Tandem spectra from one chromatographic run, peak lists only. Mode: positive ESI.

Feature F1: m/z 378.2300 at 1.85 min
100.1131, 11.0
201.0480, 9.1
220.1206, 4.0
279.0918, 81.4
305.1344, 4.6
319.1931, 100.0
320.1960, 6.5
378.2335, 30.4

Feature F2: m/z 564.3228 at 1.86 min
100.1133, 16.1
197.0731, 3.5
220.1232, 7.5
223.1495, 8.0
235.1478, 42.0
237.1635, 10.1
281.1100, 3.5
313.1372, 7.3
331.1443, 22.9
339.2474, 8.0
340.2545, 6.6
465.2202, 12.8
547.2653, 4.8
564.3212, 100.0

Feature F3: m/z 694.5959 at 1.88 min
83.0865, 0.9
100.1127, 11.7
184.0725, 3.4
532.3296, 1.2
554.3083, 1.0
559.4659, 1.5
577.4855, 11.5
579.5304, 19.0
634.4254, 1.4
636.3755, 0.8
636.4117, 3.5
677.5081, 1.2
694.5957, 100.0

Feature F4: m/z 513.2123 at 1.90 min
184.0731, 4.7
457.1507, 100.0
513.2175, 38.1

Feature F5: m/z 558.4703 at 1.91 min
207.1730, 13.4
225.1851, 23.7
243.1965, 9.8
245.2263, 12.7
261.2054, 24.0
263.2374, 21.5
281.2473, 100.0
299.2592, 23.8
317.2688, 45.4
417.2996, 12.8
505.4206, 34.1
523.4299, 32.8
541.4484, 29.9
558.4641, 54.0

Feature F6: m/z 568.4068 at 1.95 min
184.0734, 12.3
492.3439, 6.9
510.3553, 100.0
568.4090, 13.2

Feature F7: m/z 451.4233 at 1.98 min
100.1128, 6.1
352.3218, 19.9
434.1561, 100.0
451.4263, 9.4

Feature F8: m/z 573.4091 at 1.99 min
59.0643, 16.1
371.2269, 15.0
372.2333, 15.7
373.2309, 47.3
373.2481, 18.0
374.2379, 18.0
457.1348, 18.3
513.2120, 38.3
513.2994, 17.6
532.1844, 25.1
532.3542, 16.1
556.3764, 13.8
556.4396, 13.8
573.4142, 100.0

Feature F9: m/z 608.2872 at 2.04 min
100.1133, 100.0
104.1093, 14.0
309.2163, 9.6
385.3055, 17.4
399.3233, 8.7
433.2045, 20.9
445.1996, 22.9
453.1112, 10.4
489.2309, 7.8
492.2820, 26.3
509.1718, 13.5
548.2991, 42.8
591.4297, 11.0
591.4678, 14.3

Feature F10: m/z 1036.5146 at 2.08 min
397.2017, 5.8
531.2744, 100.0
548.3002, 41.7
1036.5099, 28.9

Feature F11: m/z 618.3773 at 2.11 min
88.1135, 66.6
119.0862, 29.6
133.0645, 7.9
263.1285, 14.0
307.1173, 5.2
397.2002, 17.9
411.1811, 7.8
531.2747, 100.0

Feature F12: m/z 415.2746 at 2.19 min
295.1944, 100.0
355.2175, 15.5
415.2805, 11.4

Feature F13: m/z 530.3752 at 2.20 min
274.2754, 2.0
291.2863, 1.1
341.3046, 12.0
347.3152, 5.2
369.2223, 2.2
379.1986, 1.1
471.2773, 6.6
471.2999, 23.0
494.3394, 1.1
530.3726, 100.0

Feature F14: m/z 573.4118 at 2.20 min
317.1850, 3.0
453.1845, 25.4
471.1899, 1.1
513.1283, 1.5
513.2001, 2.6
513.3234, 8.8
532.1633, 2.3
555.4296, 1.1
573.4177, 100.0

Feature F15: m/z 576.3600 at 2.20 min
119.0857, 38.5
133.0647, 8.4
263.1281, 15.4
307.1165, 5.2
397.1996, 14.8
411.1789, 7.0
531.2719, 100.0

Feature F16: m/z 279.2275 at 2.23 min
95.0851, 4.3
98.9761, 100.0
149.0235, 89.0
158.9960, 38.1
159.0335, 58.4
173.0525, 6.3
201.0453, 66.4
205.0841, 10.0
219.0237, 5.1
219.0544, 23.9
219.0894, 20.3
279.2299, 44.7

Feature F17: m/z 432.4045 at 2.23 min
83.0874, 3.2
100.1127, 49.8
119.0869, 14.3
135.0817, 5.2
281.1396, 4.8
415.2106, 35.2
432.4047, 100.0

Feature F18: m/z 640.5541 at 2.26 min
100.1143, 8.4
127.1109, 2.6
279.2360, 2.7
297.2463, 2.8
405.3709, 1.9
435.3505, 2.6
489.1831, 2.0
541.4444, 1.7
559.4701, 7.3
577.4827, 13.3
580.3997, 4.8
595.4927, 4.4
622.4377, 3.3
640.5480, 100.0

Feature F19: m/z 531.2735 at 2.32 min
119.0862, 53.9
133.0651, 10.8
235.1483, 2.8
263.1281, 7.5
307.1165, 5.2
397.1986, 7.5
411.1789, 5.4
531.2744, 100.0

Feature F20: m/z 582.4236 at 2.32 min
184.0736, 10.4
506.3607, 6.9
524.3708, 100.0
582.4227, 14.1

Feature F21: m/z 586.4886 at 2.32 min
89.0621, 21.1
133.0857, 38.0
235.2044, 29.5
253.2174, 43.2
281.2498, 70.6
289.2368, 28.5
317.2700, 54.3
371.2306, 41.9
372.2321, 78.5
373.2304, 100.0
487.2371, 20.4
528.3782, 19.8
551.4727, 22.8
569.4662, 64.2

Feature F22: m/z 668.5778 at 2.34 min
100.1139, 18.4
184.0729, 1.9
185.0782, 1.3
299.2508, 1.2
524.3690, 3.1
548.3809, 0.8
564.3192, 2.9
595.2574, 1.8
608.4160, 1.5
608.4367, 1.9
608.4809, 1.6
632.4214, 0.8
651.3230, 11.8
668.5806, 100.0

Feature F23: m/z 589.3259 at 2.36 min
59.0633, 13.7
589.3270, 100.0

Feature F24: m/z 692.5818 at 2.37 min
100.1133, 10.3
184.0730, 11.1
185.0809, 1.0
279.2408, 2.2
524.3614, 0.9
541.3279, 1.3
551.3399, 2.0
575.4630, 0.7
593.4833, 3.7
632.4160, 1.4
632.4621, 3.6
633.4155, 1.4
675.3847, 2.5
692.5845, 100.0

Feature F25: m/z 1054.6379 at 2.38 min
524.3718, 100.0
1054.6312, 11.0

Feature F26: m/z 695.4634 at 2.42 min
59.0645, 2.0
100.1140, 12.9
104.1077, 4.5
262.0839, 3.0
554.3339, 48.2
562.3156, 5.1
580.5339, 10.5
605.2000, 3.7
635.4539, 21.1
664.2708, 3.3
695.4625, 100.0

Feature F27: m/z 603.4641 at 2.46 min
321.2108, 100.0
434.1564, 4.2
603.4668, 80.4

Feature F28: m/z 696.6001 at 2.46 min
59.0633, 9.0
100.1136, 15.7
101.1159, 2.1
401.3459, 1.5
561.4915, 5.1
579.4979, 9.5
581.2482, 1.7
597.3237, 1.6
597.5193, 1.5
636.4520, 5.4
637.2960, 1.5
637.3175, 2.4
638.3132, 3.3
696.6104, 100.0

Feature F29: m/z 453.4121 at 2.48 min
89.0602, 14.1
90.0636, 4.9
133.0857, 27.2
134.0897, 7.9
177.1128, 7.8
239.1501, 100.0
240.1534, 70.0
436.3703, 62.2

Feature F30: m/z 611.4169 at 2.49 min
184.0706, 1.6
278.2211, 1.4
279.2311, 1.7
280.2334, 2.5
297.2475, 1.5
355.0646, 1.9
356.0706, 2.2
524.3773, 11.5
553.2668, 1.7
558.4407, 6.3
575.4476, 1.7
576.4742, 7.4
594.4757, 4.1
611.4196, 100.0

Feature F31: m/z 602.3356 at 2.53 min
100.1119, 5.1
244.9913, 4.3
433.1496, 32.3
433.1711, 5.5
441.2523, 3.9
504.3029, 3.1
541.2254, 17.5
602.3336, 100.0

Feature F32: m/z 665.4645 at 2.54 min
100.1130, 34.4
184.0750, 1.6
447.1594, 2.6
581.2629, 2.9
637.3135, 3.2
638.3217, 1.4
659.2776, 2.9
665.4563, 100.0

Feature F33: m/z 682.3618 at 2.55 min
525.1786, 2.5
581.2440, 12.5
637.3054, 23.6
682.3637, 100.0

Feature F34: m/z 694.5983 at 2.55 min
100.1132, 12.4
184.0738, 1.5
279.2322, 2.3
577.4912, 0.9
579.5353, 21.7
595.4865, 1.3
633.4486, 0.9
634.4444, 9.2
637.2887, 1.4
677.4850, 1.3
694.5963, 100.0

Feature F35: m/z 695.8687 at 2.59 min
59.0631, 8.0
100.1141, 7.8
525.1797, 11.6
581.2445, 30.3
582.2526, 16.8
635.4567, 7.1
637.3029, 100.0
638.3046, 64.6
654.3375, 23.3
655.3403, 17.4
695.8658, 5.8

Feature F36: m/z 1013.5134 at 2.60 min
581.2424, 13.6
637.3042, 100.0
654.3320, 18.8
736.4089, 87.1
974.9320, 5.7
1013.5172, 27.5

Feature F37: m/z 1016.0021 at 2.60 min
638.3008, 5.9
659.2834, 84.7
736.4055, 100.0
737.4094, 5.8
738.4246, 4.8
1015.9885, 69.2

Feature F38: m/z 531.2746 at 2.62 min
119.0862, 61.0
133.0652, 12.5
235.1478, 3.3
263.1266, 11.4
307.1179, 5.5
397.1997, 13.2
411.1797, 9.7
531.2731, 100.0

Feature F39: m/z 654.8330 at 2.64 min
337.0231, 5.1
393.0861, 4.4
525.1793, 15.5
581.2415, 52.8
582.2461, 12.8
637.3036, 100.0
638.3083, 36.8

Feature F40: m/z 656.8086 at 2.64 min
525.1750, 5.5
526.1795, 4.2
527.1824, 7.6
581.2421, 21.3
582.2479, 7.8
583.2483, 35.5
637.3047, 69.4
638.3046, 5.5
639.3091, 100.0
640.3137, 7.8
654.3293, 6.8
656.8099, 14.5

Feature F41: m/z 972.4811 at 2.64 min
581.2404, 13.7
637.3035, 100.0
654.3306, 27.6
972.4781, 22.5

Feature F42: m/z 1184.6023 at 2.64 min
397.2003, 6.0
531.2728, 100.0
548.2986, 8.6
637.3051, 13.1
654.3306, 4.6
1184.5944, 45.6

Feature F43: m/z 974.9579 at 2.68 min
581.2517, 17.5
637.3096, 100.0
638.2982, 6.7
654.3145, 5.9
654.3317, 9.7
655.3328, 5.4
659.2510, 4.8
659.2890, 72.2
660.3012, 4.5
974.9557, 58.3

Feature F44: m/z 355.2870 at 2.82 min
57.0738, 4.4
95.0868, 2.5
100.1132, 5.4
127.1079, 2.3
155.1452, 5.0
187.0105, 2.1
199.0714, 4.3
234.9090, 2.3
255.1409, 4.0
267.0069, 2.5
295.1954, 3.9
296.9991, 3.5
337.2063, 2.8
355.2838, 100.0

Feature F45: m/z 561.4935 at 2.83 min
100.1127, 3.3
319.2321, 4.0
372.2435, 7.3
383.3041, 2.9
399.3238, 7.5
456.3395, 4.0
502.2798, 5.9
502.3011, 9.3
525.4606, 10.3
526.3792, 4.3
543.3721, 7.9
543.4811, 10.5
559.7131, 4.4
561.4867, 100.0

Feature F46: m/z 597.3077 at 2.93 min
59.0642, 8.4
263.2314, 3.2
281.2440, 9.7
317.2747, 9.6
455.1357, 21.7
537.2819, 12.2
544.4720, 2.5
561.4849, 6.6
562.4911, 5.9
562.5139, 3.0
579.4469, 2.9
579.5018, 12.3
580.4996, 4.2
597.3066, 100.0

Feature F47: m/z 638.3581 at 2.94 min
83.0861, 0.9
100.1134, 13.8
159.0811, 2.5
231.0794, 1.0
483.1512, 0.7
483.1870, 1.2
526.1892, 1.3
539.2576, 11.0
553.2641, 1.3
578.1846, 0.9
581.2262, 1.5
582.2471, 4.8
621.3175, 1.1
638.3610, 100.0

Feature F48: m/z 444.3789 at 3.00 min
59.0632, 36.4
88.0819, 1.8
100.1142, 4.2
299.1655, 6.7
324.2356, 6.9
399.2643, 2.6
408.3857, 2.6
409.3788, 6.5
427.2320, 11.9
427.3049, 2.7
444.3787, 100.0

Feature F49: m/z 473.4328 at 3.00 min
59.0646, 15.8
88.0766, 100.0
88.1140, 70.2
100.1191, 4.9
315.1884, 11.7
374.3075, 15.9
420.3864, 6.7
438.4045, 6.9

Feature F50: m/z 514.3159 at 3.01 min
55.0567, 0.7
83.0871, 0.8
100.1137, 15.5
119.0867, 7.5
129.1026, 0.7
135.0800, 2.6
281.1401, 2.0
415.2094, 11.0
415.2367, 1.2
514.3166, 100.0

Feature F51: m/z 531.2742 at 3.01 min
119.0863, 50.0
133.0641, 11.3
263.1281, 10.3
307.1157, 4.2
397.2010, 9.7
411.1776, 6.9
531.2734, 100.0

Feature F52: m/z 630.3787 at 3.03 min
100.1133, 27.9
119.0862, 16.9
133.0652, 4.1
263.1276, 6.4
397.2004, 10.9
411.1792, 4.8
531.2736, 79.5
630.3792, 100.0

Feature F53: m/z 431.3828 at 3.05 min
84.0906, 2.2
88.1170, 8.9
101.1118, 4.8
198.1908, 13.3
244.1902, 11.1
332.2263, 8.6
349.0570, 4.4
390.2961, 9.3
413.3321, 28.8
431.3863, 100.0

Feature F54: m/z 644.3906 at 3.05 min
100.1135, 8.3
119.0848, 7.5
228.9986, 6.4
371.2092, 10.3
379.1051, 4.7
411.2200, 4.3
425.2039, 4.4
435.1569, 17.9
435.1750, 39.7
459.2731, 20.8
531.2707, 13.5
545.2845, 49.4
545.3010, 15.3
644.3940, 100.0

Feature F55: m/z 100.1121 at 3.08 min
53.0419, 4.6
55.0580, 100.0
83.0884, 67.0
100.1149, 51.7

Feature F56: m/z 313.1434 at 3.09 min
91.0537, 89.8
149.0243, 100.0
170.0421, 7.5
205.0827, 30.2
212.1005, 6.3
313.1463, 58.0

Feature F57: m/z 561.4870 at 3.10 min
173.1277, 1.4
185.0962, 2.7
217.0531, 1.6
279.2252, 2.2
319.1893, 1.4
419.3759, 1.6
498.3617, 1.8
501.2552, 1.8
501.2979, 1.2
501.3911, 1.8
525.3531, 2.4
525.4617, 3.0
543.4642, 6.8
561.4860, 100.0

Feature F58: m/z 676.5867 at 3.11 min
100.1125, 18.5
184.0753, 2.6
331.2492, 7.4
332.2755, 4.3
405.3682, 2.1
559.4807, 3.7
616.1728, 32.4
616.4264, 19.1
616.5020, 1.9
635.4495, 5.9
640.4553, 6.2
641.4645, 5.3
659.4728, 2.0
676.5855, 100.0

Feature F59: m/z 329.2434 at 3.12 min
59.0653, 0.8
80.9771, 0.7
98.9849, 13.5
174.9899, 4.7
176.9894, 2.4
250.9977, 2.2
252.9999, 3.9
269.1922, 1.1
312.1573, 0.8
312.2021, 0.8
312.2951, 0.8
329.2425, 100.0

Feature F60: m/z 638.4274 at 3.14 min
59.0629, 18.3
184.0704, 1.6
419.2380, 1.2
475.2914, 2.5
508.1732, 1.0
518.3463, 1.4
526.1896, 1.6
526.2018, 1.4
553.2316, 1.1
582.2476, 6.1
593.3572, 1.9
621.3076, 14.2
638.4235, 100.0

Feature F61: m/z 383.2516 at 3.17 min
323.2265, 100.0
383.2517, 52.1

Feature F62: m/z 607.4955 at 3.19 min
165.0924, 6.8
323.2256, 100.0
431.3846, 7.5
547.2558, 4.1
607.5007, 84.7

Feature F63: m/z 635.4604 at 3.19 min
59.0625, 2.2
184.0775, 2.0
329.2422, 7.7
337.2074, 2.9
355.2160, 14.0
575.3164, 0.9
617.4346, 1.6
635.4590, 100.0

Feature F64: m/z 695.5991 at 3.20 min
350.3065, 4.3
351.3076, 100.0
355.2145, 4.9
580.5388, 17.2
635.4083, 4.8
635.4535, 24.5
695.5997, 44.5

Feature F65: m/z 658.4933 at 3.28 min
213.1115, 14.5
227.1271, 27.7
367.2101, 45.2
385.2218, 99.0
453.3572, 38.3
467.3678, 14.7
469.3523, 21.2
483.3627, 38.9
559.2955, 18.8
622.4418, 11.3
623.4445, 100.0
641.3139, 19.0
641.3549, 17.2
641.4588, 15.6

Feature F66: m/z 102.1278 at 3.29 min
58.0690, 8.6
60.0482, 64.9
60.0840, 12.9
74.0989, 5.9
102.1297, 100.0

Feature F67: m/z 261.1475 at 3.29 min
54.9893, 17.7
88.1212, 9.9
98.9748, 100.0
99.9792, 38.0
140.0019, 9.4
158.9980, 36.2
159.0334, 85.1
159.9990, 26.8
160.0137, 10.0
160.0280, 10.0
160.0387, 58.8
177.0777, 7.0
201.0226, 15.0
220.0429, 7.8

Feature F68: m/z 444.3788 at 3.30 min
59.0649, 27.6
100.1138, 18.6
299.1630, 4.1
310.2200, 5.3
315.1761, 14.4
323.2292, 15.8
324.2266, 25.3
324.2523, 3.5
381.3777, 4.6
384.2466, 5.7
384.2742, 9.2
399.2483, 30.2
427.3136, 14.1
444.3794, 100.0

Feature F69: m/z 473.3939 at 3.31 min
59.0628, 66.8
59.0883, 10.1
74.0973, 11.3
88.0783, 39.0
88.1144, 40.0
350.9954, 18.4
353.2281, 20.5
353.2440, 6.2
413.2668, 100.0
413.2950, 13.3
473.3997, 76.1

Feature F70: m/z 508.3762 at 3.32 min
88.0776, 59.9
88.1135, 100.0
100.1137, 16.7
508.3705, 69.3

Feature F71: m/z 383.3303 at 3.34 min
81.0704, 1.6
83.0871, 3.7
100.1136, 11.9
101.1162, 1.8
112.9240, 1.4
157.1034, 1.9
216.9742, 1.5
284.2965, 11.3
296.2024, 1.8
322.9891, 3.4
323.0537, 1.4
323.2266, 30.8
383.3311, 100.0

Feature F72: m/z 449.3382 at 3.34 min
59.0633, 50.2
59.0861, 3.3
432.3512, 2.3
449.3369, 100.0

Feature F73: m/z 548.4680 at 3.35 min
119.0859, 32.9
133.0653, 7.5
251.2093, 4.5
263.1259, 11.5
279.2314, 8.2
397.1998, 9.4
531.2726, 100.0
531.4335, 23.0
548.4709, 14.0

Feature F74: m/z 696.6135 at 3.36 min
59.0631, 4.1
83.0867, 1.4
100.1133, 16.6
281.2473, 2.6
299.2589, 1.2
317.2693, 3.1
413.2639, 0.8
579.5329, 0.7
581.5341, 2.2
597.5065, 1.3
636.4587, 3.2
637.3329, 2.6
637.3638, 1.3
696.6094, 100.0

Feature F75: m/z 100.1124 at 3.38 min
53.0421, 4.1
55.0579, 100.0
83.0875, 78.1
100.1143, 60.7

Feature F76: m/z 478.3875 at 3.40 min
88.0779, 36.5
88.1135, 100.0
478.3806, 91.1

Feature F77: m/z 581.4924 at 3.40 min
59.0651, 11.6
83.0931, 3.1
100.1150, 2.1
133.0998, 1.5
419.3862, 3.5
482.3891, 2.8
521.3530, 4.8
527.4957, 5.8
545.4949, 10.3
545.5264, 1.0
546.4927, 4.9
563.4876, 4.5
563.5132, 4.0
581.4918, 100.0

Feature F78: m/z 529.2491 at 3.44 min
95.0860, 1.8
113.0952, 14.8
281.1347, 1.6
417.1599, 13.3
529.2433, 100.0

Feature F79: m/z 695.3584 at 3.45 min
59.0648, 8.6
100.1127, 6.4
573.2586, 1.5
580.5046, 7.8
580.5383, 21.7
635.3831, 11.4
635.4542, 30.9
659.3473, 6.6
677.4384, 3.4
695.3527, 100.0

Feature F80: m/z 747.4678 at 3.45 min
177.0867, 5.1
184.0726, 7.5
276.0978, 11.8
382.1406, 9.5
400.1583, 7.8
438.2050, 18.1
506.1924, 41.7
544.2570, 6.5
562.2495, 54.2
600.3184, 9.5
618.3184, 100.0
674.3745, 30.5
730.4498, 13.4
747.4629, 75.8

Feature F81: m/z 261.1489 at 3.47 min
88.0773, 4.1
98.9763, 100.0
99.9794, 28.9
139.9969, 16.8
140.0083, 15.5
141.0020, 18.2
158.9958, 28.9
159.0396, 9.6
159.9991, 33.2
160.0342, 22.1
201.0224, 12.4
201.0469, 12.4
201.0654, 27.9

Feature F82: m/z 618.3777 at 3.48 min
88.0770, 28.2
88.1134, 55.9
100.1180, 4.6
119.0860, 31.5
133.0654, 9.3
235.1511, 5.3
263.1375, 11.3
279.1175, 5.8
397.1944, 14.7
397.2025, 4.6
506.1996, 14.3
531.2750, 100.0
559.1551, 5.5

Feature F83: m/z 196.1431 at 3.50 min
69.9634, 11.6
71.9430, 8.8
110.9885, 12.8
112.0540, 14.7
113.9518, 77.3
113.9891, 5.6
137.1101, 4.1
154.0911, 8.6
154.9803, 100.0
196.1454, 45.3

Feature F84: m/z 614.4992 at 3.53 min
100.1137, 18.4
119.0861, 6.9
245.2246, 7.5
263.2382, 20.5
281.2472, 87.1
299.2603, 23.6
317.2682, 47.4
429.2337, 5.6
533.4865, 5.6
561.4881, 13.0
569.3199, 9.9
579.4929, 11.4
597.5081, 29.4
614.5001, 100.0

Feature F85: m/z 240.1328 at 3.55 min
84.0841, 4.5
85.0428, 38.5
127.0882, 68.1
138.9705, 7.7
149.0226, 10.0
164.0819, 4.2
198.1381, 6.9
223.1764, 7.3
240.1340, 100.0

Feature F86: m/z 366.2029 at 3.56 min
88.1132, 19.2
88.1174, 4.1
100.1172, 4.4
201.0503, 4.1
223.1093, 9.7
279.0926, 100.0
282.1652, 14.6
283.1322, 9.8
283.1844, 4.9
348.9792, 5.4
349.1796, 5.4

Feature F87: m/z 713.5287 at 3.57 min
59.0622, 9.8
198.1539, 0.8
219.1798, 2.5
231.1721, 5.1
608.3628, 5.5
614.1711, 1.4
653.2724, 11.3
653.4283, 2.8
713.5371, 100.0

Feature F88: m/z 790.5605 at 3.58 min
184.0729, 10.8
690.4825, 0.6
730.4471, 0.7
772.5508, 10.4
790.5542, 100.0

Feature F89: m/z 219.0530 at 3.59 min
54.9912, 19.2
71.9513, 6.2
98.9770, 100.0
158.9920, 4.1
159.0044, 26.8
159.0340, 29.0

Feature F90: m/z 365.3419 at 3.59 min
84.0863, 9.7
100.1142, 22.0
109.1060, 19.0
127.0905, 6.0
168.1479, 9.1
180.0775, 7.1
201.0027, 10.0
239.2396, 8.2
264.1320, 8.6
281.2039, 8.9
282.1555, 8.9
323.1581, 9.5
323.2139, 22.2
365.3372, 100.0

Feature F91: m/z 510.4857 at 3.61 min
74.0949, 4.5
83.0844, 19.1
100.1132, 77.0
184.0700, 24.9
469.2640, 45.5
492.3495, 5.8
510.4871, 100.0

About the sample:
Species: Homo sapiens
Sample: clinical group: healthy control; treatment: rest; method: reversed-phase LC-MS, positive mode, QTOF; material: plasma
Data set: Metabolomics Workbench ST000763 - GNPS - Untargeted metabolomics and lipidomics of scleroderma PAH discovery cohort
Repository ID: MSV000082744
